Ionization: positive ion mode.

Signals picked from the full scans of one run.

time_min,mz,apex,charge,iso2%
18.16,111.973,1.0e2,-,-
18.16,276.900,4.5e1,-,-
18.17,263.871,4.4e1,-,-
18.22,117.938,2.8e1,-,-
18.25,363.789,4.9e1,-,-
18.27,182.979,8.9e1,-,-
18.28,114.969,6.7e1,-,-
18.28,145.932,3.8e1,-,-
18.28,263.869,3.7e1,-,-
18.34,146.942,2.9e1,-,-
18.38,139.966,6.1e1,-,-
18.42,145.933,4.0e1,-,-
18.46,159.971,4.3e1,-,-
18.53,146.938,3.6e1,-,-
18.53,107.954,3.1e1,-,-
18.54,159.966,3.4e1,-,-
18.56,258.889,4.1e1,-,-
18.57,158.006,3.5e1,-,-
18.61,263.862,2.9e1,-,-
18.65,145.932,4.6e1,-,-
18.66,186.960,3.9e1,-,-
18.66,159.969,3.3e1,-,-
18.71,146.939,5.1e1,-,-
18.76,106.993,3.3e1,-,-
18.77,163.945,3.2e1,-,-
18.79,158.003,2.9e1,-,-
18.80,158.006,2.8e1,-,-
18.83,186.961,2.9e1,-,-
18.86,246.864,3.0e1,-,-
18.87,145.931,4.1e1,-,-
18.97,145.935,4.8e1,-,-
18.97,186.957,2.8e1,-,-
18.98,163.945,2.9e1,-,-
19.09,145.931,5.3e1,-,-
19.16,146.943,4.7e1,-,-
19.34,145.932,5.3e1,-,-
19.34,149.954,2.8e1,-,-
19.40,146.937,3.3e1,-,-
